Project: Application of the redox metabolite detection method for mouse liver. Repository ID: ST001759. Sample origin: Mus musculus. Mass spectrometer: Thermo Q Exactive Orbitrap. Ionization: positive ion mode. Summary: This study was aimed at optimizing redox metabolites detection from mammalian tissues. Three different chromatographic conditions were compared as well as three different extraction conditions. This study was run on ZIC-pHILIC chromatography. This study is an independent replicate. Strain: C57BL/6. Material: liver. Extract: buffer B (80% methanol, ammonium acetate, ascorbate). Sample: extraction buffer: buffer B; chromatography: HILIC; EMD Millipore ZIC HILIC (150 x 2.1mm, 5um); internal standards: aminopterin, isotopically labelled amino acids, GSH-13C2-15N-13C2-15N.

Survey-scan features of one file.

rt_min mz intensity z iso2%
1.87 760.582 4.6e7 1 11
1.87 784.582 2.8e7 1 -
1.87 786.599 2.5e7 1 17
1.87 810.599 1.7e7 1 24
1.87 756.552 1.1e7 1 -
1.87 834.599 1.0e7 1 22
1.87 780.552 8.7e6 1 -
1.87 86.952 1.9e6 - -
1.87 84.509 1.2e6 - -
1.87 772.583 1.1e6 1 -
1.87 89.730 1.0e6 - -
1.87 744.553 9.2e5 1 -
1.87 87.063 9.1e5 - -
1.87 87.061 7.4e5 - -
1.87 87.399 7.3e5 - -
1.87 87.175 7.1e5 - -
1.87 754.537 7.1e5 1 -
1.87 796.582 6.1e5 1 -
1.87 820.583 5.3e5 1 -
1.87 90.066 5.0e5 - -
1.87 794.565 4.9e5 - -
1.87 828.551 4.6e5 1 -
1.87 84.507 3.8e5 - -
1.87 89.842 3.8e5 - -
1.87 90.065 3.6e5 - -
1.87 84.061 3.6e5 - -
1.87 338.341 3.5e5 - -
1.87 87.511 3.3e5 - -
1.87 87.174 3.0e5 - -
1.87 92.733 3.0e5 - -
1.87 87.509 2.9e5 - -
1.87 84.059 2.8e5 - -
1.87 86.728 2.5e5 - -
1.87 90.178 2.5e5 - -
1.87 87.173 2.5e5 - -
1.87 800.613 2.2e5 - -
1.87 611.183 2.1e5 1 -
1.87 89.954 2.0e5 - -
1.87 758.219 2.0e5 - -
1.87 90.176 1.9e5 - -
1.90 732.553 6.3e6 1 -
1.90 84.285 3.7e6 - -
1.90 734.568 3.5e6 1 11
1.90 376.259 1.9e6 1 -
1.90 84.396 1.6e6 - -
1.90 421.317 1.6e6 1 -
1.90 730.537 1.4e6 1 -
1.90 84.395 1.3e6 - -
1.90 746.567 7.7e5 1 15
1.90 778.536 6.5e5 1 -
1.90 87.398 5.0e5 - -
1.90 794.603 4.0e5 1 -
1.90 536.165 3.7e5 - -
1.90 785.649 3.0e5 - -
1.90 706.537 2.8e5 1 -
1.90 746.605 2.3e5 1 -
1.90 81.394 2.0e5 - -
1.92 393.285 6.0e6 1 -
1.92 449.348 3.3e6 1 5
1.92 84.283 2.9e6 - -
1.92 703.574 1.6e6 1 17
1.92 84.507 5.5e5 - -
1.92 269.226 3.9e5 - -
1.92 369.351 2.6e5 - -
1.95 304.175 4.8e5 - -
1.97 790.619 3.6e5 - -
1.97 811.666 2.0e5 - -
2.00 813.682 4.9e5 1 -
2.00 526.292 2.7e5 1 -
2.02 454.388 3.9e5 1 -
2.02 502.292 3.5e5 1 -
2.02 237.196 3.0e5 - -
2.02 583.324 2.3e5 1 -
2.02 731.606 2.0e5 1 -
2.05 524.371 1.1e7 1 5
2.05 544.340 1.4e6 1 -
2.05 568.339 9.3e5 1 -
2.05 84.396 8.9e5 - -
2.05 426.357 8.9e5 1 -
2.05 482.324 7.3e5 1 -
2.05 228.195 7.1e5 - -
2.05 428.373 4.0e5 1 -
2.05 546.355 3.9e5 1 -
2.05 552.402 2.8e5 1 -
2.07 522.356 3.7e6 1 -
2.07 520.340 3.5e6 1 -
2.07 480.308 4.7e5 1 -
2.10 400.341 6.1e5 1 -
2.10 482.295 2.2e5 - -
2.12 454.292 1.0e6 1 -
2.12 127.012 5.6e5 - -
2.12 113.060 3.5e5 - -
2.12 510.355 3.2e5 1 -
2.12 398.326 2.0e5 - -
2.15 496.339 2.6e7 1 4
2.15 518.322 4.3e5 1 -
2.15 464.283 3.6e5 1 -
2.15 252.078 2.6e5 - -
2.15 500.304 2.3e5 - -
2.15 237.999 2.1e5 - -
2.17 220.088 6.8e5 1 35
2.17 494.324 6.1e5 1 -
2.17 414.131 4.9e5 - -
2.20 238.099 1.6e8 1 32
2.20 74.097 1.3e7 - -
2.20 239.097 6.6e5 - -
2.20 531.310 3.3e5 - -
2.20 241.093 2.0e5 - -
2.22 235.090 7.0e5 1 -
2.22 166.042 2.6e5 - -
2.22 289.248 2.2e5 - -
2.25 226.180 5.7e5 - -
2.25 244.190 4.5e5 - -
2.25 216.196 2.2e5 - -
2.25 788.669 2.1e5 - -
2.27 125.015 4.5e6 1 33
2.27 498.288 3.3e5 1 -
2.29 224.083 6.0e7 1 31
2.29 207.057 9.7e6 1 31
2.29 179.062 2.4e6 1 31
2.29 533.325 1.6e6 1 -
2.29 400.115 8.4e5 1 35
2.29 222.068 8.2e5 1 33
2.29 516.299 5.7e5 1 -
2.29 480.278 5.5e5 1 -
2.29 343.295 3.6e5 - -
2.29 163.031 2.9e5 - -
2.29 226.076 2.7e5 - -
2.29 189.047 2.4e5 - -
2.29 300.289 2.2e5 - -
2.29 225.081 2.0e5 - -
2.32 223.052 4.1e5 1 31
2.32 787.665 3.8e5 - -
2.32 206.073 3.1e5 - -
2.34 230.066 5.2e5 - -
2.34 251.085 2.2e5 - -
2.37 254.094 2.8e6 1 34
2.37 253.100 7.0e5 - -
2.39 218.066 7.3e5 - -
2.39 281.134 3.4e5 - -
2.42 300.201 2.8e5 - -
2.42 230.139 2.2e5 - -
2.44 416.110 2.8e6 1 31
2.44 239.149 8.9e5 - -
2.44 192.159 7.3e5 1 -
2.44 430.126 6.3e5 1 29
2.44 314.232 4.2e5 - -
2.44 222.097 3.3e5 - -
2.44 256.175 2.5e5 - -
2.44 231.170 2.0e5 - -
2.47 414.131 3.6e6 1 26
2.47 288.217 8.8e5 1 -
2.47 242.066 2.6e5 - -
2.47 284.206 2.1e5 - -
2.49 240.078 6.0e6 1 -
2.49 243.079 2.4e5 - -
2.49 209.073 1.9e5 - -
2.57 242.075 2.0e6 - -
2.57 195.123 1.7e6 1 -
2.57 195.057 2.3e5 - -
2.57 274.201 2.0e5 - -
2.59 221.111 2.6e7 1 5
2.59 74.096 1.2e7 - -
2.59 237.105 1.3e6 - -
2.59 240.180 2.1e5 - -
2.62 221.106 2.3e5 - -
2.67 242.094 2.0e5 - -
2.74 74.096 1.1e7 - -
2.74 238.063 5.3e5 1 33
2.85 74.096 1.0e7 - -
2.85 127.050 2.4e5 - -
2.87 151.097 1.6e6 1 -
2.87 168.123 3.7e5 - -
2.90 430.126 4.5e5 1 -
2.92 260.185 1.7e6 1 -
2.92 400.115 1.2e6 1 33
3.02 74.096 9.8e6 - -
3.12 572.488 3.3e5 - -
3.12 124.052 3.2e5 - -
3.15 123.050 3.4e5 - -
3.15 155.082 3.2e5 - -
3.22 123.055 6.0e7 1 -
3.22 124.052 4.2e5 - -
3.25 123.051 4.0e5 - -
3.27 416.110 8.8e5 1 34
3.27 153.066 8.2e5 1 -
3.27 128.953 2.7e5 - -
3.30 246.170 1.2e6 1 -
3.35 250.093 5.3e6 1 1
3.35 192.087 1.6e6 1 -
3.35 136.062 2.0e5 - -
3.50 139.050 3.1e5 - -
3.52 121.040 3.6e5 - -
3.57 354.156 3.9e5 1 -
3.62 239.175 2.1e5 1 -
3.65 413.137 2.7e5 1 -
3.67 185.092 3.8e6 1 1
3.67 207.074 4.7e5 - -
3.67 230.987 3.3e5 - -
3.67 167.082 2.3e5 - -
